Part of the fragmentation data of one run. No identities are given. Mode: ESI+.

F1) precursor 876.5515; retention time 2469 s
# m/z,интенсивность %
575.6482,20
577.7242,34
603.4017,19
691.6279,100
789.3958,91
791.5770,54
816.6127,56
817.5472,44
818.5920,48
819.2262,33
833.6263,20
840.7424,22
858.7233,59
859.7601,37

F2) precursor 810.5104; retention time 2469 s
# m/z,интенсивность %
184.0720,100
331.2610,4
339.2866,3
387.2867,12
624.5020,3
625.5076,28
651.5291,8
669.5404,28

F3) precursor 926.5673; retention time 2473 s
# m/z,интенсивность %
177.7936,6
184.0718,17
230.0792,6
286.9884,100
334.8778,6
347.8017,7
415.6519,6
437.2032,11
528.9686,6
607.4413,6
611.6810,6
630.5777,7
841.4853,10
913.7803,6

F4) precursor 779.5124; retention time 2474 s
# m/z,интенсивность %
184.0820,4
295.2582,7
313.2382,22
339.3177,4
361.2433,8
369.3253,6
387.2589,100
388.2504,3
761.5168,39

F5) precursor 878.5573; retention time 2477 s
# m/z,интенсивность %
594.3573,33
597.6381,15
618.5801,27
675.6776,14
693.4591,100
737.7703,16
758.4895,15
791.5166,92
792.4852,31
818.5613,20
820.4548,34
842.6432,13
860.5540,72
861.5792,53

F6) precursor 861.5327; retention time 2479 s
# m/z,интенсивность %
313.2706,4
314.2844,4
343.3826,8
505.2493,31
506.3714,3
599.6281,26
600.6790,34
601.6418,93
602.2860,3
674.6405,7
675.6567,16
676.5836,100
843.5673,16

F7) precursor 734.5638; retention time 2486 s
# m/z,интенсивность %
184.0616,83
549.5258,100
575.6047,7
593.5323,12

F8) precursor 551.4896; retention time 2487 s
# m/z,интенсивность %
123.0551,25
135.1253,20
211.1788,20
219.2381,21
237.1679,87
238.1985,100
239.2336,75
240.2162,62
241.2695,22
265.2232,20
266.2008,34
267.2042,19
294.3260,19
477.4679,19

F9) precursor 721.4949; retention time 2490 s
# m/z,интенсивность %
184.0551,100
185.1122,19
362.2993,5
466.1980,5
468.3395,6
469.4266,11
496.4193,7
497.3865,20
549.5697,19
662.4978,22
663.7178,7
703.5840,23
704.6935,10
721.4919,9

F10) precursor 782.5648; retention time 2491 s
# m/z,интенсивность %
184.0098,100
184.9257,3
313.2346,5
565.5400,9
597.4749,30
599.5526,3
623.6224,3
641.5219,38
719.5883,3
723.5352,4
737.5973,6
764.5601,29

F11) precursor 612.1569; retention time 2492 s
# m/z,интенсивность %
280.9642,35
297.0094,33
299.0214,10
313.2343,100
314.3247,21
325.2868,42
327.2822,20
355.0997,78
356.0806,40
357.0569,91
373.2167,11
593.4327,11
594.3988,30
595.1322,62

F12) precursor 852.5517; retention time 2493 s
# m/z,интенсивность %
184.0597,59
185.0027,7
231.0449,15
387.3925,7
596.3125,7
623.6182,35
650.6858,10
668.4940,47
766.4353,82
794.5325,7
795.5809,11
816.8510,9
817.6017,9
835.6395,100

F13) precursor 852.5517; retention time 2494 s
# m/z,интенсивность %
184.0051,57
496.4574,5
549.6057,11
551.6382,5
579.5483,6
596.3544,16
599.6320,5
649.4631,4
667.5967,53
711.5319,6
765.4828,100
766.3792,17
834.6116,85
835.5764,5

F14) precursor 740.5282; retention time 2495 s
# m/z,интенсивность %
183.9914,15
523.4650,100
599.5722,13
681.4626,5
722.5310,6

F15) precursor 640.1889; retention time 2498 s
# m/z,интенсивность %
184.0196,13
280.9756,79
297.0037,100
299.0628,30
355.0853,51
371.0779,11
373.1355,20
505.2071,9
577.5731,11
594.4743,16
595.1767,60
621.6274,18
622.5774,48
623.5096,19

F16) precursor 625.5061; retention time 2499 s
# m/z,интенсивность %
157.0650,14
159.1661,15
173.0885,14
199.1369,15
201.0894,16
239.1179,20
240.1593,17
313.2249,81
314.2293,100
315.1933,41
339.1913,15
368.2364,30
369.2807,19
607.4429,18

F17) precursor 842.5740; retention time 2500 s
# m/z,интенсивность %
184.0090,5
361.2535,10
387.2804,3
623.5693,11
624.5763,23
625.5393,100
702.4252,3
761.5739,4
779.5881,5
797.5157,4
824.6000,6

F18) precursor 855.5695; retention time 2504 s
# m/z,интенсивность %
184.0780,33
231.0424,18
595.5715,15
617.2783,15
623.5663,34
624.6519,100
625.6417,32
638.5812,34
670.6052,89
725.1763,17
768.6373,30
781.4718,41
817.5271,19
837.5966,94

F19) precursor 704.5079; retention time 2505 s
# m/z,интенсивность %
184.0721,100
185.0756,22
186.0763,10

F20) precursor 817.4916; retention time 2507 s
# m/z,интенсивность %
176.9910,4
184.0720,33
185.0758,4
195.0015,100
623.4989,14
645.4807,31

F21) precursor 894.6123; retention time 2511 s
# m/z,интенсивность %
100.1116,100
184.0721,14
313.2719,3
623.4993,21

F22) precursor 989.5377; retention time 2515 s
# m/z,интенсивность %
577.3575,8
623.6111,100
664.5164,6
801.3732,7
817.5775,17
859.7461,12
890.3835,16
900.7877,13
926.6156,11
928.0216,14
929.7031,9
953.6306,10
969.6174,8
971.8013,36

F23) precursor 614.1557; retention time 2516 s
# m/z,интенсивность %
281.1604,19
282.1088,6
283.1597,15
297.1452,17
299.0447,20
301.0446,11
356.1988,17
357.1320,26
397.3776,8
538.3806,7
556.5519,8
595.5151,23
596.5035,34
597.2427,100

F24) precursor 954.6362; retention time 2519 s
# m/z,интенсивность %
331.0765,10
331.9977,4
339.3446,4
358.1677,3
591.9227,4
623.4114,47
624.3875,4
649.5942,47
795.3765,5
796.5167,3
909.6134,4
936.6729,100
937.5013,12

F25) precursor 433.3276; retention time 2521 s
# m/z,интенсивность %
85.0828,26
99.0526,11
127.0341,48
141.0532,49
148.9277,11
275.0479,100
289.0607,97
293.1252,13
307.2066,13
320.9131,5
322.8988,3

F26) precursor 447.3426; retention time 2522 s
# m/z,интенсивность %
98.9835,5
136.9990,16
149.0224,73
155.0093,18
164.1056,9
193.0249,5
311.2540,5
429.3892,100

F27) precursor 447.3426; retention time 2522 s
# m/z,интенсивность %
99.0585,11
141.0563,51
149.0176,11
166.9482,13
289.1142,66
307.1281,100
311.2490,16
428.4579,5
429.3737,71
431.0751,15

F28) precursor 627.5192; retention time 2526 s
# m/z,интенсивность %
145.0661,26
173.1592,25
185.1777,29
239.1925,26
240.1813,27
313.3390,42
314.2817,60
315.3232,32
339.3796,54
340.3416,100
341.3232,84
370.3220,31
371.2865,30
609.3649,42

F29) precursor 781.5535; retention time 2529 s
# m/z,интенсивность %
183.9846,72
185.0145,11
550.5577,25
551.5604,8
622.5315,13
623.5344,16
624.5533,100
639.7473,8
640.5149,56
649.5516,13
650.4533,19
651.4536,25
763.5065,44
764.4473,10

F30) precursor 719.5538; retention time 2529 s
# m/z,интенсивность %
184.0721,100
185.0757,24
186.0763,10

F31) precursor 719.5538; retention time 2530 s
# m/z,интенсивность %
184.0244,100
185.0138,30
185.9762,12
701.5573,30

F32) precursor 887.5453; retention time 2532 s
# m/z,интенсивность %
314.2650,3
369.3093,8
370.2651,8
371.1801,4
623.5641,5
624.5176,41
625.5293,21
626.5364,30
627.5020,100
628.4861,3
700.6178,5
702.5646,20
851.7164,4
869.6038,9

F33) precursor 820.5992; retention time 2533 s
# m/z,интенсивность %
95.0850,4
100.1116,100
124.9992,5
184.0720,83
195.0015,7
549.4833,12

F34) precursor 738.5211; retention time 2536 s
# m/z,интенсивность %
184.1432,100
200.7954,13
265.0306,9
452.3801,12
505.3122,10
528.4974,17
553.4547,12
588.4710,14
597.6630,24
602.6228,18
603.5400,12
675.6030,10
680.5188,12
720.6768,29

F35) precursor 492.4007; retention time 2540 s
# m/z,интенсивность %
100.1122,18
107.8558,9
124.9993,100
149.0227,77
184.0721,97
243.1407,9
263.9082,9
292.2880,8
294.8987,9
298.0810,9
402.8211,9
433.7430,9
441.9987,10

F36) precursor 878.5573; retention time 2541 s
# m/z,интенсивность %
184.1000,32
577.6609,10
578.7795,12
618.5106,19
623.3481,20
693.6484,28
737.5541,12
761.7164,10
791.5920,37
801.6215,14
818.6327,20
833.5007,11
860.6653,100
861.6530,29

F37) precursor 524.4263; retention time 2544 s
# m/z,интенсивность %
95.0850,4
104.1065,54
184.0720,100
227.1648,3
229.1784,9
335.2548,5
337.2711,4
506.3571,8

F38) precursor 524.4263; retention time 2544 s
# m/z,интенсивность %
183.9911,7
227.0885,9
229.1241,16
261.2735,4
335.2449,14
337.2196,12
489.3874,49
506.3860,31
507.3792,100

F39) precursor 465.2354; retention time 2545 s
# m/z,интенсивность %
123.1172,5
155.1094,9
227.1846,4
283.3174,5
293.2263,19
311.2532,100
405.3777,6
419.3553,9
420.3818,40
423.1389,4
429.3569,12
446.4235,7
447.3440,66
448.1809,22

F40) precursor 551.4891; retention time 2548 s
# m/z,интенсивность %
136.0274,18
137.0577,17
219.1656,38
220.1916,42
221.2028,17
237.1617,89
238.1740,100
239.1602,65
240.1831,59
241.2334,21
313.2968,24
314.3402,33
315.2200,20
533.5137,20

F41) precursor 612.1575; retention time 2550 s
# m/z,интенсивность %
149.0437,6
184.0731,5
221.0820,7
223.0620,47
225.0408,15
239.0941,5
281.0491,47
285.0066,17
287.0049,4
297.0799,9
299.0594,89
355.0675,100
356.0685,5
357.0648,17

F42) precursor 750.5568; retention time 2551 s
# m/z,интенсивность %
184.0000,36
478.3201,41
496.3235,100
732.5514,8

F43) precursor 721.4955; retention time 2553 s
# m/z,интенсивность %
184.0719,100
185.0755,34
186.0763,31
187.0798,8

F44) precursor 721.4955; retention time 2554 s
# m/z,интенсивность %
184.0404,100
185.0977,55
186.0741,42
187.1128,12
188.0202,4
468.4219,11
469.3560,14
496.3882,4
497.3689,11
549.3956,5
580.6930,4
623.7220,5
662.5300,11
703.6991,30

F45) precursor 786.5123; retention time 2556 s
# m/z,интенсивность %
184.0312,19
599.5569,14
600.6198,20
601.5426,100
768.7385,4

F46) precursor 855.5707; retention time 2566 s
# m/z,интенсивность %
184.0546,36
185.1624,9
385.3380,10
386.3721,13
469.2948,8
624.6490,16
625.6134,12
670.6342,24
671.6046,20
714.6527,10
781.4453,8
792.6698,15
797.5797,10
837.5197,100

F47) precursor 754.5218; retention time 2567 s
# m/z,интенсивность %
184.0150,100
185.0079,26
186.0201,10
396.1904,8
537.5690,18
613.5293,13
736.6667,4

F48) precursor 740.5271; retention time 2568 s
# m/z,интенсивность %
184.0321,36
523.4565,12
557.5007,3
599.5851,11
680.5089,10
681.4617,100
722.5823,4

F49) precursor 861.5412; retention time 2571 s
# m/z,интенсивность %
601.5510,19
675.5886,11
676.5487,100
825.6934,4
843.4956,8

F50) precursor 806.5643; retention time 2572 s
# m/z,интенсивность %
183.9823,100
207.9591,21
480.5038,3
550.3749,3
566.4356,5
599.5852,15
621.5363,85
622.5627,8
649.5596,10
665.5591,7
708.5085,6
719.4763,38
720.5135,3
788.5966,28

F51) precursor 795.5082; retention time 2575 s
# m/z,интенсивность %
107.0839,5
184.0720,100
185.0754,8
195.0015,24
262.0495,17
269.2235,8
283.2381,5
293.2254,13
311.2344,37
313.2716,56
367.2592,34
385.2711,9
433.2302,32
623.4985,23

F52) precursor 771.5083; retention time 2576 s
# m/z,интенсивность %
184.0721,100
185.0756,12
195.0014,4
269.2249,5
287.2355,6
313.2720,15
343.2620,4

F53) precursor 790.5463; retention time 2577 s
# m/z,интенсивность %
183.9868,50
185.0865,7
388.3072,4
573.5392,5
575.5940,24
605.5734,100
649.6050,23
731.5305,3
772.5924,20
773.6083,7

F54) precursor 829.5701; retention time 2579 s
# m/z,интенсивность %
184.0027,100
184.9968,16
231.0479,19
573.1667,5
599.4791,66
600.5594,6
611.7152,5
612.5704,28
644.5544,12
657.4851,6
742.5280,36
770.5101,16
771.7024,17
811.7086,48

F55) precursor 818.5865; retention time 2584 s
# m/z,интенсивность %
184.0401,6
363.3098,9
599.5777,16
600.5718,29
601.5206,100
602.1557,3
800.6237,5

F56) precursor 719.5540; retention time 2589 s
# m/z,интенсивность %
184.0721,100
185.0757,24
186.0764,11

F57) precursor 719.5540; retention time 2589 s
# m/z,интенсивность %
184.0582,100
185.0221,32
186.0219,13
701.5957,29

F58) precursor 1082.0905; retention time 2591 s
# m/z,интенсивность %
573.0370,24
601.0548,58
1063.8793,4
1065.0386,100

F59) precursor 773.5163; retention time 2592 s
# m/z,интенсивность %
184.0060,29
185.0389,5
313.3232,5
314.2994,4
363.2896,12
599.4816,15
600.5291,26
601.5214,100
715.5262,8
737.6005,3
755.5674,17

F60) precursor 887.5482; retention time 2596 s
# m/z,интенсивность %
339.2695,3
343.3134,5
599.6394,7
600.6430,5
616.5519,4
625.5457,22
626.5220,30
627.5240,100
628.2355,5
702.5559,7
869.6409,9

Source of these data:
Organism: Mus musculus
Preparation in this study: Modified Folch chloroform-methanol-water extraction; lipid layer in methanol; nanoUPLC HSS T3 column, 90 min gradient; Velos Orbitrap, HCD and CID, positive mode.
Strain: C57BL/6J
Material: lung
Method: LC-MS/MS lipidomics, HSS T3 column, Velos Orbitrap, positive mode
Study: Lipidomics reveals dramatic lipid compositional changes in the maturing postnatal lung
